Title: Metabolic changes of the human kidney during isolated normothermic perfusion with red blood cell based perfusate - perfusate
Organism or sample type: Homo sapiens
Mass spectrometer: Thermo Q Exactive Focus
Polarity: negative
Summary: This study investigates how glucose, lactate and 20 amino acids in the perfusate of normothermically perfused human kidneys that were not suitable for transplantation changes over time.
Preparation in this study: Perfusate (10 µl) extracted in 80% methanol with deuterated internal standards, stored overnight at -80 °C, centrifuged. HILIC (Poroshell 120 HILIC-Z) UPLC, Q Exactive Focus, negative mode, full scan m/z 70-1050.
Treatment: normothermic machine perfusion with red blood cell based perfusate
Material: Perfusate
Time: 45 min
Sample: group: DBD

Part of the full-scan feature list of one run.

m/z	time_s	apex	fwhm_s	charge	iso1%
115.007	951	1.8e5	1	-	-
125.900	951	3.5e4	8	-	-
78.958	952	1.8e5	4	-	-
76.970	952	6.3e4	10	-	-
78.958	953	1.6e5	4	-	-
130.060	955	3.2e4	6	-	-
78.958	956	1.7e5	8	-	-
119.070	956	5.0e4	11	-	-
174.893	957	1.5e5	3	-	-
175.022	957	3.2e4	2	-	-
76.970	957	6.4e4	2	-	-
115.007	958	1.9e5	19	-	-
92.034	958	2.4e5	14	-	-
173.104	959	2.0e5	23	1	9
131.082	959	1.6e5	31	-	-
125.900	959	3.5e4	6	-	-
185.140	960	7.3e4	23	-	-
78.958	961	1.7e5	6	-	-
118.999	961	4.4e4	5	-	-
175.023	961	3.1e4	2	-	-
174.894	961	1.7e5	9	-	-
117.056	962	4.1e4	120	-	-
130.060	962	3.6e4	3	-	-
76.970	963	6.5e4	5	-	-
175.006	963	3.3e4	15	-	-
80.974	964	1.1e5	187	-	-
140.120	964	6.1e4	25	-	-
130.060	964	3.4e4	4	-	-
183.130	964	1.6e5	23	-	-
162.982	965	9.1e4	594	-	-
125.900	965	4.1e4	4	-	-
92.034	969	2.4e5	12	-	-
76.970	969	6.2e4	13	-	-
131.071	970	6.0e4	309	-	-
156.894	971	3.4e4	18	-	-
115.007	972	1.8e5	4	-	-
130.060	973	3.2e4	8	-	-
174.893	974	1.4e5	5	-	-
358.906	974	4.0e4	90	-	-
175.016	974	1.3e5	11	-	-
125.900	974	3.2e4	7	-	-
123.021	974	8.0e4	320	-	-
78.958	975	1.6e5	10	-	-
125.900	977	3.3e4	4	-	-
78.958	977	1.7e5	4	-	-
92.034	978	2.6e5	6	-	-
174.895	978	1.6e5	27	-	-
78.958	979	1.5e5	5	-	-
217.853	979	1.1e5	8	-	-
214.859	979	4.8e4	5	-	-
295.831	979	3.4e4	4	-	-
103.040	980	1.5e5	399	-	-
174.893	980	1.3e5	3	-	-
146.101	981	6.2e4	34	-	-
130.060	981	3.5e4	6	-	-
125.900	981	3.2e4	9	-	-
174.907	981	3.2e4	11	-	-
78.959	982	1.1e5	6	-	-
78.958	983	1.7e5	10	-	-
115.007	984	1.9e5	13	-	-
76.970	984	7.0e4	19	-	-
175.006	984	3.4e4	20	-	-
101.024	985	1.2e5	220	-	-
125.900	986	3.1e4	8	-	-
130.060	987	3.5e4	6	-	-
151.061	989	4.8e4	55	-	-
78.958	990	1.7e5	4	-	-
140.986	990	9.9e4	54	-	-
113.024	991	3.3e4	27	-	-
174.899	991	4.3e4	27	-	-
118.999	992	4.8e4	3	-	-
174.893	994	1.5e5	3	-	-
92.034	994	2.5e5	13	-	-
78.958	995	1.6e5	5	-	-
136.991	995	6.5e4	56	-	-
115.007	996	1.8e5	8	-	-
175.018	996	1.6e5	30	-	-
119.070	996	5.6e4	5	-	-
125.900	996	3.7e4	6	-	-
130.060	998	3.3e4	13	-	-
214.859	999	6.7e4	18	-	-
174.908	999	3.2e4	7	-	-
125.900	999	3.1e4	3	-	-
294.831	999	1.7e5	19	1	26
217.853	999	1.3e5	22	-	-
218.852	999	3.3e4	18	-	-
174.893	999	1.3e5	2	-	-
76.970	999	6.7e4	5	-	-
125.900	1000	3.4e4	4	-	-
92.034	1000	2.6e5	30	-	-
124.040	1000	5.7e4	369	-	-
76.970	1003	7.4e4	1	-	-
78.958	1004	1.7e5	15	-	-
76.970	1004	5.8e4	5	-	-
156.895	1008	3.0e4	3	-	-
174.893	1008	1.4e5	3	-	-
175.020	1009	1.2e5	6	-	-
174.895	1009	1.5e5	6	-	-
228.008	1010	3.2e4	5	-	-
120.035	1010	1.5e5	416	-	-
125.900	1011	3.3e4	9	-	-
109.029	1013	3.3e4	31	-	-
125.900	1013	3.3e4	4	-	-
130.060	1013	3.1e4	8	-	-
374.865	1014	3.4e4	30	-	-
76.970	1015	6.5e4	8	-	-
122.033	1015	3.6e4	16	-	-
174.893	1015	1.4e5	5	-	-
118.999	1015	5.2e4	9	-	-
78.958	1016	1.5e5	3	-	-
174.895	1017	1.4e5	3	-	-
119.001	1017	5.5e4	5	-	-
74.033	1017	4.8e4	526	-	-
115.007	1017	2.0e5	30	-	-
228.008	1018	3.1e4	7	-	-
125.900	1018	3.4e4	11	-	-
136.991	1019	6.2e4	4	-	-
78.959	1020	9.9e4	4	-	-
130.060	1021	4.3e4	4	-	-
78.958	1021	1.6e5	7	-	-
175.018	1021	1.5e5	4	-	-
76.970	1021	6.3e4	11	-	-
136.991	1021	5.6e4	3	-	-
101.024	1022	1.2e5	159	-	-
174.894	1023	1.4e5	4	-	-
175.020	1024	1.2e5	3	-	-
119.071	1024	4.8e4	3	-	-
174.907	1024	3.5e4	2	-	-
78.958	1025	1.4e5	4	-	-
119.069	1025	5.7e4	5	-	-
174.893	1026	1.4e5	3	-	-
122.025	1026	3.9e4	173	-	-
171.102	1027	1.6e5	604	-	-
78.958	1028	1.5e5	5	-	-
76.970	1028	5.7e4	2	-	-
125.900	1030	3.3e4	5	-	-
175.019	1031	1.4e5	6	-	-
119.069	1031	5.6e4	5	-	-
76.970	1031	5.5e4	4	-	-
118.999	1031	4.1e4	3	-	-
174.893	1031	1.4e5	2	-	-
78.958	1033	1.5e5	11	-	-
119.069	1035	5.5e4	3	-	-
76.970	1036	6.3e4	5	-	-
125.900	1036	3.9e4	10	-	-
130.060	1036	3.5e4	14	-	-
118.999	1036	5.5e4	2	-	-
174.895	1037	1.4e5	9	-	-
119.000	1038	5.0e4	4	-	-
174.891	1039	4.9e4	1	-	-
119.069	1041	5.5e4	5	-	-
175.018	1042	1.4e5	8	-	-
76.970	1043	5.7e4	3	-	-
118.999	1044	5.4e4	6	-	-
174.893	1045	1.4e5	8	-	-
125.900	1045	3.1e4	7	-	-
236.971	1045	3.8e4	158	-	-
96.977	1046	9.4e4	117	-	-
217.853	1046	1.5e5	2	-	-
78.958	1046	1.5e5	14	-	-
218.852	1046	4.0e4	2	-	-
294.831	1046	1.9e5	2	1	24
214.859	1046	7.0e4	2	-	-
76.970	1047	7.0e4	7	-	-
119.071	1048	4.3e4	5	-	-
92.034	1048	2.8e5	25	-	-
115.007	1048	1.9e5	30	-	-
130.060	1048	3.1e4	11	-	-
228.008	1048	3.0e4	30	-	-
174.894	1050	1.4e5	3	-	-
78.958	1052	1.5e5	2	-	-
174.895	1052	1.4e5	9	-	-
175.019	1052	1.3e5	4	-	-
119.070	1052	5.2e4	4	-	-
174.899	1053	4.2e4	10	-	-
136.991	1053	6.7e4	36	-	-
130.060	1053	3.3e4	10	-	-
78.958	1053	1.5e5	7	-	-
119.000	1054	5.3e4	8	-	-
76.970	1055	6.5e4	11	-	-
118.999	1055	4.7e4	6	-	-
125.900	1056	3.1e4	10	-	-
174.907	1056	3.8e4	7	-	-
174.899	1057	4.7e4	19	-	-
175.017	1058	1.4e5	3	-	-
119.069	1058	5.4e4	3	-	-
174.894	1060	1.4e5	3	-	-
78.958	1061	1.5e5	9	-	-
175.020	1061	1.2e5	4	-	-
119.070	1061	4.8e4	3	-	-
214.859	1062	1.3e5	3	-	-
292.836	1062	3.1e4	2	-	-
218.852	1063	7.3e4	2	-	-
76.970	1063	6.7e4	3	-	-
78.958	1063	1.4e5	10	-	-
111.009	1064	6.9e4	93	-	-
125.900	1064	3.6e4	1	-	-
175.017	1066	1.2e5	3	-	-
174.893	1066	1.2e5	3	-	-
136.991	1066	6.6e4	11	-	-
